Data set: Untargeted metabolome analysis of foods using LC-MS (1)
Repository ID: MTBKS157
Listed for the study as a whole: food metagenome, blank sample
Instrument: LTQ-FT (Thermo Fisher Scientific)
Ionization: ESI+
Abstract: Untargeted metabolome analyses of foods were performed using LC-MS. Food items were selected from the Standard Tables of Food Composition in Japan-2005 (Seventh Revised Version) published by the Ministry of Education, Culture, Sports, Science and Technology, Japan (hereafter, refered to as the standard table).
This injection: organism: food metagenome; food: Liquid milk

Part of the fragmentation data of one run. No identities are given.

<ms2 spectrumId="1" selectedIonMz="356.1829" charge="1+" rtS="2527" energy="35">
<mz>338.220 184.019 103.996</mz>
<intensity>100 39 6</intensity>
</ms2>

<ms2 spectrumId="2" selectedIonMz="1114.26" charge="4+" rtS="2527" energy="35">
<mz>1089.531 1085.077 1966.576 1996.523 1903.671 1064.999 1545.620 1968.796 1080.538 1274.348 1999.823 1094.195 1970.801 1037.767 1964.444 1090.932 1184.639 1060.376 1312.289 1086.141 1275.090 1942.883</mz>
<intensity>100 84 80 19 18 13 12 12 12 11 11 9 9 8 8 7 7 7 7 7 6 6</intensity>
</ms2>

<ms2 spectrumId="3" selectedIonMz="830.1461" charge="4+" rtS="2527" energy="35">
<mz>1168.322 779.255 1981.999 1999.933 1169.103 1961.004 1983.291 983.616 884.510 492.428 1922.337 1976.237 1903.412 1996.926 1939.079 970.131 1970.167 1886.937 1955.607 657.429 984.687 1985.499</mz>
<intensity>100 40 27 25 25 18 17 16 16 15 14 13 11 10 10 8 7 6 6 6 6 5</intensity>
</ms2>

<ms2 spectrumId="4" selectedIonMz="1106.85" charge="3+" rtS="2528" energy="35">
<mz>1068.268 1041.475 1074.198 1035.547 983.525 1995.626 1825.993 1168.293 1586.917 1930.312 1822.913 1607.850 1807.940 984.625 1061.881 1062.760 1927.740 1970.721 1972.158 1529.724 1119.310 1921.056</mz>
<intensity>100 87 63 32 16 12 11 11 8 7 7 6 6 5 5 5 5 5 5 5 5 4</intensity>
</ms2>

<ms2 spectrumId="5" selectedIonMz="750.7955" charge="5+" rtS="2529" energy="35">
<mz>716.472 688.997 721.112 852.257 961.029 684.530 740.668 781.502 845.862 1978.653 677.511 682.046 871.466 814.042 918.124 999.528 1979.945 905.833 712.140 1995.669 726.132 1994.076</mz>
<intensity>100 88 70 64 51 49 46 43 35 34 34 32 30 25 21 21 17 17 16 16 14 13</intensity>
</ms2>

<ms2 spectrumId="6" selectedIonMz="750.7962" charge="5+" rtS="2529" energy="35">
<mz>716.382 721.118 688.892 852.168 684.417 960.895 677.544 781.489 845.822 813.786 1943.877 871.429 740.801 681.988 918.121 725.880 1996.020 999.527 740.145 905.694 711.905 1957.060</mz>
<intensity>100 71 70 67 57 50 41 34 30 27 27 27 27 26 26 23 23 21 16 15 15 15</intensity>
</ms2>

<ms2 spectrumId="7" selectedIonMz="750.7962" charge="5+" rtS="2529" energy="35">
<mz>688.992 716.788 720.969 1970.496 960.966 684.590 918.286 716.145 851.991 681.925 871.487 1971.846 1997.906 677.475 852.648 740.479 846.380 781.431 999.474 712.295 845.668 912.211</mz>
<intensity>100 88 67 66 61 56 46 38 37 35 34 32 31 31 27 27 26 23 21 20 19 19</intensity>
</ms2>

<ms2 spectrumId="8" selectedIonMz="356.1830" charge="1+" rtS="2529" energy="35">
<mz>338.211 184.077 104.004</mz>
<intensity>100 32 6</intensity>
</ms2>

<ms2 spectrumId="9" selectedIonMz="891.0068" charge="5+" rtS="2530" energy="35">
<mz>1081.030 871.671 1976.754 1984.895 1042.370 1995.539 1108.251 1037.722 1189.730 952.859 1944.125 945.668 850.020 864.969 692.138 795.572 1968.909 668.563 1949.941 1966.558 1034.559 1035.179</mz>
<intensity>100 70 53 51 51 41 28 28 26 19 18 17 16 16 16 15 15 15 14 14 13 13</intensity>
</ms2>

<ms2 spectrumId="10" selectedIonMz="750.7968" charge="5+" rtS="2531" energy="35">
<mz>716.383 688.938 852.195 720.875 684.380 960.991 781.690 871.609 682.164 918.276 677.552 740.630 721.512 845.983 905.998 1973.001 1988.373 1990.773 814.033 999.734 717.735 725.956</mz>
<intensity>100 92 72 61 51 45 42 38 37 34 33 33 27 26 24 23 22 22 20 18 18 18</intensity>
</ms2>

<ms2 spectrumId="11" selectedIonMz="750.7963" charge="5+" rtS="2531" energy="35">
<mz>716.477 688.927 721.053 684.445 852.276 960.840 677.392 781.460 1958.484 918.110 999.497 871.437 740.530 681.928 845.897 1996.132 712.112 1989.170 905.734 1941.407 813.840 1994.255</mz>
<intensity>100 66 65 50 50 49 30 28 26 26 25 24 22 22 19 19 17 17 14 14 13 12</intensity>
</ms2>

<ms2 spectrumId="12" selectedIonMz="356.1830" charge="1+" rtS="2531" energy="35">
<mz>338.165 184.090 104.053</mz>
<intensity>100 36 8</intensity>
</ms2>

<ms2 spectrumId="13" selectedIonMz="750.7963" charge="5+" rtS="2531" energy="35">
<mz>689.008 716.272 721.166 781.712 852.116 740.512 677.701 1986.208 716.988 1987.841 918.347 1989.089 712.220 961.035 684.358 999.522 682.012 1974.575 726.165 845.715 872.311 871.510</mz>
<intensity>100 83 72 59 49 41 40 40 39 35 33 33 30 29 27 24 23 23 22 21 19 18</intensity>
</ms2>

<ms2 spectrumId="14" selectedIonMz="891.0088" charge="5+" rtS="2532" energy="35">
<mz>1959.539 1081.135 1042.311 871.674 1989.243 1189.818 1971.167 1108.250 1034.859 692.263 1037.880 1992.432 630.887 1996.701 850.392 952.948 1056.528 746.695 1225.263 1961.993 795.590 904.402</mz>
<intensity>100 86 57 56 44 37 30 30 29 28 27 23 22 21 19 19 18 16 16 15 14 13</intensity>
</ms2>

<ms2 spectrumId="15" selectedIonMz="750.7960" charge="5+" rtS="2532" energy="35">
<mz>716.463 688.928 721.098 960.923 851.875 1975.016 684.445 740.451 781.493 871.449 852.532 682.030 999.423 677.702 905.834 918.072 1902.010 717.397 715.775 845.838 721.735 726.095</mz>
<intensity>100 97 55 51 50 49 45 42 42 34 31 29 26 23 22 19 19 17 15 14 14 12</intensity>
</ms2>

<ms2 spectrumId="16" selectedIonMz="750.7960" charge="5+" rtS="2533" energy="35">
<mz>689.065 721.203 852.284 716.689 684.584 1999.378 781.695 716.064 740.403 960.843 846.165 871.469 918.278 681.988 813.870 999.435 677.512 905.931 912.380 712.131 629.334 1962.928</mz>
<intensity>100 79 77 77 51 39 39 36 29 28 28 27 25 24 24 19 16 15 15 13 13 13</intensity>
</ms2>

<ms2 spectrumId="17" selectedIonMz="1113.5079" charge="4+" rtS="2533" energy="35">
<mz>1089.535 1995.549 1085.046 1042.579 1963.484 1093.942 1064.874 1274.340 904.173 1982.178 1956.077 953.138 1038.000 1060.245 1080.290 1056.241 1081.118 1976.761 1998.667 760.040 1192.913 1467.354</mz>
<intensity>100 97 75 20 17 13 13 13 12 12 12 12 11 11 10 10 9 9 8 7 7 7</intensity>
</ms2>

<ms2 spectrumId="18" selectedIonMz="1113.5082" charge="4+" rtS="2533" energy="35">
<mz>1089.446 1084.879 1952.498 1978.930 1958.170 1999.598 1951.011 1992.607 1080.539 1274.133 1990.980 760.183 1810.249 1029.095 1265.294 1467.644 1192.766 1418.578 1093.934 1964.281 1236.417 904.357</mz>
<intensity>100 75 35 27 24 19 12 10 10 10 10 9 8 8 8 8 8 7 7 7 7 7</intensity>
</ms2>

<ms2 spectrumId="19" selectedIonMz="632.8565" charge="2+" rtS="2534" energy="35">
<mz>1131.668 826.572 769.519 573.462 830.540 478.189 1132.692 470.323 887.619 575.449 421.102 566.308 393.006 939.671 674.371 827.593 770.558 552.500 417.229 520.074 502.344 1149.743</mz>
<intensity>100 71 62 42 40 31 23 23 23 20 19 16 16 15 14 13 12 11 11 9 8 7</intensity>
</ms2>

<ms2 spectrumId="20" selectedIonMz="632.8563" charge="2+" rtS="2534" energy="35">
<mz>1131.705 826.544 769.542 573.441 830.659 1132.760 478.249 417.263 470.390 674.338 939.683 827.541 887.575 421.156 566.371 552.537 574.434 575.375 831.551 492.915 770.587 502.331</mz>
<intensity>100 95 53 39 36 31 30 25 22 21 19 19 15 15 11 9 9 9 9 8 8 8</intensity>
</ms2>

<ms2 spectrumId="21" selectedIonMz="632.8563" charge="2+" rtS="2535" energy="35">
<mz>1131.715 826.587 769.503 1132.735 573.451 830.530 478.256 770.592 470.398 827.544 674.293 575.524 421.053 831.617 417.317 552.402 393.087 939.589 566.336 502.284 574.419 887.707</mz>
<intensity>100 67 50 49 42 31 30 27 27 25 24 23 17 17 15 14 13 13 13 13 13 12</intensity>
</ms2>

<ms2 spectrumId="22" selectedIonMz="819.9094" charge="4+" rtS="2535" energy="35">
<mz>897.216 863.497 1011.359 1049.343 791.985 1050.055 1929.234 725.368 1981.872 1986.937 754.451 785.971 935.462 968.429 1984.151 1992.542 1005.635 1043.516 1978.175 742.380 1044.245 783.008</mz>
<intensity>100 64 53 42 41 40 32 31 29 28 26 24 23 21 17 16 15 15 15 14 13 13</intensity>
</ms2>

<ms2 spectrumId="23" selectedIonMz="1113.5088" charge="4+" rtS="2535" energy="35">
<mz>1085.049 1089.512 1093.878 1060.668 1034.958 1274.413 1028.804 1081.064 953.038 1954.407 1037.796 985.647 1925.399 904.339 1964.143 1329.497 760.306 1975.028 1266.293 992.896 1992.027 1080.421</mz>
<intensity>100 97 21 18 17 16 15 14 12 11 10 10 9 9 9 8 8 8 7 7 7 7</intensity>
</ms2>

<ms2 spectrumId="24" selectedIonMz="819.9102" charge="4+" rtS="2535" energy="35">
<mz>897.013 863.297 1966.021 1968.043 1049.477 792.057 1998.841 1978.510 1043.755 968.426 924.721 1011.238 785.803 1969.328 825.791 725.162 1984.931 857.538 582.969 1022.250 787.324 754.351</mz>
<intensity>100 94 69 48 47 40 40 38 34 27 27 22 21 21 21 21 18 18 17 16 16 15</intensity>
</ms2>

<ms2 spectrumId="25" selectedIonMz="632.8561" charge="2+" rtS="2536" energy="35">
<mz>1131.682 826.569 769.522 830.636 573.465 478.245 470.480 1132.821 421.267 552.365 417.195 674.219 827.626 502.387 939.679 574.645 566.298 887.725 405.347 646.298 393.132 575.514</mz>
<intensity>100 77 57 43 42 36 30 25 21 19 18 16 15 13 12 12 11 10 10 9 9 9</intensity>
</ms2>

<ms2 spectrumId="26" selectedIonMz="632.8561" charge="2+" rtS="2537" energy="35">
<mz>1131.666 826.573 769.498 1132.707 470.478 573.406 830.572 478.210 827.643 887.532 674.310 566.491 575.626 770.621 421.118 552.551 417.346 831.594 393.066 939.425 1133.748 940.591</mz>
<intensity>100 55 48 47 36 35 33 32 24 21 21 19 17 17 16 13 13 10 10 10 9 9</intensity>
</ms2>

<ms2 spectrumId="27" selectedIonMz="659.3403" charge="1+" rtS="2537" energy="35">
<mz>491.279 344.269 316.307 641.347 227.041 542.410 588.462 374.218 650.848 613.364 245.096 229.135 198.992 425.313</mz>
<intensity>100 98 14 14 13 13 10 8 7 6 4 3 3 3</intensity>
</ms2>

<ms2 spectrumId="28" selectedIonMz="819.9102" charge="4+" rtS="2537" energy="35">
<mz>897.035 863.337 1011.328 791.940 925.273 968.529 1049.573 965.351 825.750 1950.957 1977.676 857.221 754.317 786.079 803.319 1022.040 725.306 935.422 1005.301 583.080 960.364 1018.353</mz>
<intensity>100 51 43 42 39 39 36 24 22 20 19 19 19 19 18 16 15 15 15 15 15 14</intensity>
</ms2>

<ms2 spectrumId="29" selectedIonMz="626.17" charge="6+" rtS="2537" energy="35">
<mz>1968.613 716.447 749.236 1950.824 684.494 573.477 721.517 720.792 717.093 781.696 547.860 1902.892 688.872 551.329 1997.282 1988.128 639.556 744.865 960.940 758.291 1958.031 749.943</mz>
<intensity>100 78 63 60 47 41 41 39 33 28 26 25 22 22 21 20 19 18 17 16 16 15</intensity>
</ms2>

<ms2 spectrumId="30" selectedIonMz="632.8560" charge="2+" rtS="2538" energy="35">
<mz>1131.697 826.532 1132.707 769.536 830.590 573.449 478.248 827.549 470.388 674.319 566.443 575.462 520.152 831.577 417.201 502.302 574.402 887.591 770.508 421.093 552.342 939.574</mz>
<intensity>100 83 64 63 52 50 38 28 27 27 27 25 21 18 18 18 18 17 16 16 14 14</intensity>
</ms2>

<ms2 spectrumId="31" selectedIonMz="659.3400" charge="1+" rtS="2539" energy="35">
<mz>491.340 344.153 542.305 227.100 641.347 316.156 374.314 588.355 229.223 413.262 245.162 650.898</mz>
<intensity>100 99 24 18 15 14 8 7 6 4 4 3</intensity>
</ms2>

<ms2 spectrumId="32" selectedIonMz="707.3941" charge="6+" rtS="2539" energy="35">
<mz>738.084 647.209 832.529 583.026 794.741 620.639 550.034 1967.695 909.013 1977.531 431.834 733.737 983.362 865.567 621.244 983.964 589.597 1909.328 648.053 824.352 908.227 772.841</mz>
<intensity>100 98 59 56 44 37 32 29 23 21 19 18 17 16 15 13 13 12 11 10 10 10</intensity>
</ms2>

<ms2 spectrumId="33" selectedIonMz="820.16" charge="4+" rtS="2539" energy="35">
<mz>897.051 863.366 1011.271 1049.597 1995.418 1022.309 792.002 1970.771 1837.218 968.311 965.324 966.367 925.559 1043.755 924.752 1992.549 916.861 725.074 904.354 1954.367 647.463 1018.159</mz>
<intensity>100 49 49 49 48 48 45 45 39 39 31 28 27 27 26 25 24 23 23 23 23 22</intensity>
</ms2>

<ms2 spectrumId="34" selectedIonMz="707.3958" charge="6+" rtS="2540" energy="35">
<mz>1974.089 738.216 647.015 583.022 983.615 1993.190 794.764 620.649 832.295 549.915 506.964 431.850 647.705 908.481 865.466 832.953 1917.852 873.955 1021.941 1952.920 729.639 1995.951</mz>
<intensity>100 99 84 57 55 46 39 33 33 32 32 28 24 23 23 23 19 17 17 15 13 13</intensity>
</ms2>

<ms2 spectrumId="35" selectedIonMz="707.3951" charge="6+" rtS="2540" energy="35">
<mz>738.078 583.011 647.013 832.362 647.682 983.548 794.949 620.751 908.423 833.186 549.922 865.457 1967.700 1913.965 431.889 1997.529 507.172 650.849 916.455 866.238 733.747 1022.631</mz>
<intensity>100 66 52 51 46 33 32 30 22 22 22 21 21 16 15 15 15 12 12 11 11 11</intensity>
</ms2>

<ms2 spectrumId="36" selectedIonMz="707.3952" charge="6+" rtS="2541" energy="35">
<mz>647.237 583.056 737.894 832.538 738.545 620.739 1996.272 983.689 431.965 550.052 795.098 506.998 908.819 865.442 794.419 733.704 648.246 824.274 873.688 590.087 1991.035 467.576</mz>
<intensity>100 77 68 63 51 40 36 36 35 35 31 24 24 23 19 18 16 12 11 10 9 9</intensity>
</ms2>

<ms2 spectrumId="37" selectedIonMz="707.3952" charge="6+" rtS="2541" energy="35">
<mz>647.213 738.070 583.064 832.555 620.868 983.608 908.537 506.955 733.727 794.523 795.173 549.935 1979.804 1966.203 431.860 1852.321 1988.304 865.408 589.642 648.189 873.750 1930.035</mz>
<intensity>100 83 70 56 41 39 37 25 23 23 23 21 21 15 15 12 12 12 11 10 10 9</intensity>
</ms2>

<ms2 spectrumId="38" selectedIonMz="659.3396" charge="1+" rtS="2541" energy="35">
<mz>491.287 344.260 650.921 227.104 542.207 641.358 316.095 199.202 546.668 417.364 229.018 637.501</mz>
<intensity>100 79 18 17 15 13 12 4 4 3 3 3</intensity>
</ms2>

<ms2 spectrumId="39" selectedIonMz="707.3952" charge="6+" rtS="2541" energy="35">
<mz>738.074 647.196 583.038 832.629 794.809 1982.745 549.940 620.704 983.723 431.982 865.602 738.873 733.760 909.023 648.237 506.919 824.283 745.437 658.891 624.804 873.781 638.195</mz>
<intensity>100 94 56 54 45 42 38 38 37 32 26 23 20 18 16 16 13 12 11 10 9 9</intensity>
</ms2>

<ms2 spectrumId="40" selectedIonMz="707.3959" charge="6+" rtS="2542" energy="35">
<mz>647.179 738.028 582.956 620.790 794.815 832.897 549.992 908.563 1951.985 832.225 865.426 983.701 1994.501 1989.014 431.832 506.868 1929.953 733.632 739.111 648.168 1993.719 638.238</mz>
<intensity>100 86 72 50 49 46 34 33 28 26 24 23 22 21 21 17 16 15 14 13 13 12</intensity>
</ms2>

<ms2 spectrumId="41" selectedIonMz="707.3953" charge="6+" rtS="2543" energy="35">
<mz>738.216 647.241 583.089 794.788 832.348 833.096 620.681 550.077 983.520 431.759 865.672 733.769 908.294 909.065 984.413 795.543 1967.371 824.287 1974.407 506.996 638.479 648.200</mz>
<intensity>100 96 64 39 37 36 35 33 29 27 27 23 21 21 18 14 14 13 13 13 12 10</intensity>
</ms2>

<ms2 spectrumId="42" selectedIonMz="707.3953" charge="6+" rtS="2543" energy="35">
<mz>647.207 737.955 582.957 832.517 549.975 620.897 794.783 908.584 865.425 984.145 733.551 506.801 431.779 589.332 1964.531 1938.930 933.567 738.694 983.452 1022.134 824.340 745.284</mz>
<intensity>100 100 67 65 41 37 32 27 23 23 22 21 20 18 16 15 14 12 12 11 11 10</intensity>
</ms2>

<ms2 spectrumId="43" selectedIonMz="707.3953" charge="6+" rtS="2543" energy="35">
<mz>738.098 647.189 832.457 1986.891 583.050 550.154 620.586 431.900 794.529 908.706 983.522 733.676 648.262 984.175 833.423 795.165 507.041 624.806 638.324 865.669 1949.312 739.154</mz>
<intensity>100 64 58 48 45 33 28 23 21 20 19 19 18 17 16 15 15 15 13 12 12 10</intensity>
</ms2>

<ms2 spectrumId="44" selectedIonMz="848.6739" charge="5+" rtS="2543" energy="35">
<mz>1021.854 1022.536 998.282 965.438 916.268 1103.841 933.556 1177.655 1997.950 1178.710 999.118 589.531 1016.473 1999.941 650.690 620.833 934.561 646.936 1962.715 1972.943 701.885 467.384</mz>
<intensity>100 75 58 50 49 42 27 17 16 16 15 15 15 14 14 13 13 10 10 10 10 9</intensity>
</ms2>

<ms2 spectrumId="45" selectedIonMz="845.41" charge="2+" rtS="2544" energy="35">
<mz>1275.579 415.262 1276.664 734.497 743.533 1257.613 1144.556 725.449 705.441 729.493 827.577 814.469 1258.618 1479.623 1206.581 942.380 668.890 696.643 672.532 677.835</mz>
<intensity>100 22 18 15 11 9 8 7 7 7 6 5 5 4 4 4 4 4 3 3</intensity>
</ms2>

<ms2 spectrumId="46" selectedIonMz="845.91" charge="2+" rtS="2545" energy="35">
<mz>1275.597 1276.644 415.266 743.619 734.418 735.156 827.709 1258.572 1257.620 678.392 1277.751 729.518 1479.681 725.658 1480.715 1144.500 942.522 1206.425 705.530 696.943 814.614 1092.437</mz>
<intensity>100 47 27 18 15 14 11 9 9 6 6 6 6 5 5 5 5 5 5 5 4 4</intensity>
</ms2>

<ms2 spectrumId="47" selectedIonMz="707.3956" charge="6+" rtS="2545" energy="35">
<mz>647.251 737.884 832.618 582.928 738.506 550.034 983.821 794.805 620.629 908.718 865.625 648.190 507.154 1937.238 431.805 583.655 621.458 916.612 1995.599 589.527 733.679 650.908</mz>
<intensity>100 83 57 52 52 45 44 38 33 27 21 20 19 15 15 14 14 14 13 13 13 13</intensity>
</ms2>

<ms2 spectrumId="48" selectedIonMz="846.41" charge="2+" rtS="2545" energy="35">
<mz>1275.634 1276.650 415.234 1277.635 734.724 743.650 705.620 729.750 1258.656 1257.625 725.753 416.246 827.739 735.594 744.496 836.551 1144.653 814.509 1480.723 1145.537 546.425 668.820</mz>
<intensity>100 56 28 18 18 18 9 8 8 8 8 7 7 6 6 6 5 4 4 4 4 4</intensity>
</ms2>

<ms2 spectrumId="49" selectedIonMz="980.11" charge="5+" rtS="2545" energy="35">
<mz>1149.810 1993.674 1948.254 1968.233 1969.664 1145.307 1980.972 1930.252 1049.640 1125.210 1957.749 1141.022 1036.542 1976.456 1996.612 958.574 1972.895 1973.972 961.077 1997.963 932.111 1878.738</mz>
<intensity>100 34 31 20 16 15 12 12 9 9 9 6 6 5 5 5 5 4 4 4 4 3</intensity>
</ms2>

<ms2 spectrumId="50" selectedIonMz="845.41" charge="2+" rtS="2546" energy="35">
<mz>1275.624 1276.631 415.231 734.631 743.420 1257.605 729.675 725.616 814.454 1144.734 1479.635 1258.590 546.343 827.576 942.441 1043.527 668.600 1206.650 744.107 1092.618 822.696 672.689</mz>
<intensity>100 33 23 20 12 10 9 8 6 6 6 6 5 5 4 4 4 4 4 4 3 3</intensity>
</ms2>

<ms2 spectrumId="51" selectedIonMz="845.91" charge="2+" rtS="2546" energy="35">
<mz>1275.627 1276.674 415.282 734.689 743.694 1257.695 725.755 827.676 1258.687 1144.635 814.474 705.653 942.482 1277.732 668.897 1206.528 678.047 1479.683 416.240 729.559 828.610 1480.668</mz>
<intensity>100 49 24 22 22 12 10 9 8 8 7 7 7 6 5 5 5 5 4 4 4 4</intensity>
</ms2>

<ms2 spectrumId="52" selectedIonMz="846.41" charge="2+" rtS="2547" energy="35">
<mz>1275.595 1276.640 415.255 734.688 1277.633 744.105 743.411 725.721 1257.764 1144.695 827.818 729.707 1258.679 705.810 814.527 416.362 546.358 678.206 876.565 1145.694 942.407 672.399</mz>
<intensity>100 65 28 23 20 13 12 12 9 8 7 7 6 6 6 5 5 5 5 5 4 4</intensity>
</ms2>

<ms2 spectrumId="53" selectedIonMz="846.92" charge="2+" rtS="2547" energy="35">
<mz>1276.649 1277.620 1275.598 415.287 743.929 734.904 1278.741 416.239 705.963 1259.646 828.224 1258.695 735.693 726.511 725.842 1207.573 729.926 1480.656 1145.582 837.091 669.529 1144.620</mz>
<intensity>100 43 36 22 21 18 12 11 9 8 8 8 8 7 6 6 6 6 6 5 5 5</intensity>
</ms2>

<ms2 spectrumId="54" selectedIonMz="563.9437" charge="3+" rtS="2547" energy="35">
<mz>743.397 638.534 734.459 629.668 744.075 415.355 205.068 618.165 725.685 735.101 188.229 548.715 703.838 731.541 600.955</mz>
<intensity>100 31 23 21 13 11 7 7 6 5 4 4 3 3 3</intensity>
</ms2>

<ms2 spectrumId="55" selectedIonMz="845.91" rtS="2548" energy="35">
<mz>415.254 734.624 743.601 827.677 725.611 705.645 814.463 678.162 729.766 546.203 416.350 687.261 668.708 598.397 735.523 672.420 627.814 797.339 712.392 660.297 696.106 828.685</mz>
<intensity>100 79 62 44 42 35 26 24 24 22 14 11 11 10 10 10 9 9 9 7 7 7</intensity>
</ms2>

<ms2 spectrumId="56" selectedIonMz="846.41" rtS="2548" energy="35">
<mz>415.264 743.710 735.070 734.391 725.795 705.581 827.752 668.710 416.332 814.397 546.354 729.699 678.033 672.716 744.442 686.864 669.453 828.679 726.733 712.851 598.432 797.403</mz>
<intensity>100 89 72 51 47 46 45 35 31 28 28 25 21 17 16 16 15 13 13 12 11 11</intensity>
</ms2>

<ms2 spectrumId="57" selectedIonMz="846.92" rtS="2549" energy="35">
<mz>415.266 743.906 734.874 416.277 735.711 729.852 705.820 828.689 837.023 827.939 669.419 726.662 814.524 725.965 744.888 678.343 797.494 687.194 546.407 815.393 679.139 730.520</mz>
<intensity>100 91 83 56 55 32 30 28 24 23 23 22 21 17 17 17 17 14 14 12 12 11</intensity>
</ms2>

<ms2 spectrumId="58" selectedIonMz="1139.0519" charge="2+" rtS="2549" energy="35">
<mz>1071.434 1080.348 1572.693 1121.036 1455.832 1784.818 1062.460 1542.578 705.396 822.240 1799.762 1977.666 1035.898 1956.401 804.287 1045.042 1998.320 1973.267 1900.786 1949.146 1022.595 1019.580</mz>
<intensity>100 94 53 52 49 41 32 28 25 22 20 16 16 15 14 14 13 12 12 11 11 10</intensity>
</ms2>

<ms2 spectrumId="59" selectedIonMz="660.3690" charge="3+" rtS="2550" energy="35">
<mz>804.306 712.174 882.120 768.503 882.730 719.157 747.650 1961.050 543.519 769.205 605.009 771.601 486.463 1958.443 1954.027 853.605 1962.166 652.526 557.353 1971.303 373.250 539.291</mz>
<intensity>100 32 32 30 21 19 19 17 17 14 12 12 11 6 6 5 5 5 5 5 5 4</intensity>
</ms2>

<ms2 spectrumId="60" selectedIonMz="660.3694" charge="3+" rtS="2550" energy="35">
<mz>804.093 1979.313 768.682 712.141 882.130 804.703 718.877 747.660 543.408 882.748 771.590 719.524 604.999 1963.726 486.401 652.421 345.213 373.142 539.322 426.314 548.464 557.309</mz>
<intensity>100 56 53 45 42 30 23 21 20 18 15 13 13 12 11 9 7 6 6 5 5 5</intensity>
</ms2>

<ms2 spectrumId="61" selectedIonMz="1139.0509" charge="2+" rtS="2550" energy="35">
<mz>1071.517 1121.068 1455.782 1080.399 1572.664 1936.433 1784.902 1035.944 1062.502 1799.776 1045.029 822.274 705.426 1542.899 1026.854 804.191 493.286 1112.160 1258.592 735.376 1022.573 1898.885</mz>
<intensity>100 88 44 41 36 34 34 28 28 24 23 22 20 18 17 15 14 14 13 11 10 9</intensity>
</ms2>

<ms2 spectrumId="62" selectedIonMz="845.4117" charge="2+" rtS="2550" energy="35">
<mz>1276.606 1277.649 1275.674 735.069 415.263 743.833 828.226 1278.658 416.275 706.138 1258.554 1145.547 678.327 726.715 730.068 736.003 1480.682 1259.634 669.234 725.740 1144.627 815.457</mz>
<intensity>100 47 38 28 26 22 13 12 12 11 10 9 8 7 7 6 6 6 5 5 4 4</intensity>
</ms2>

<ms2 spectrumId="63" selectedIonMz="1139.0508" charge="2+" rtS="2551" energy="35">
<mz>1951.534 1988.280 1997.593 1996.937 1979.477 1914.121 1974.584 1999.005 1984.938 1920.102 1955.714 1890.148 1064.453 1940.707 1995.866 1418.535 1121.091 1701.126 1341.187 1200.165 577.867 1051.338</mz>
<intensity>100 57 50 40 34 32 30 29 24 23 19 16 15 14 14 13 13 11 11 11 10 10</intensity>
</ms2>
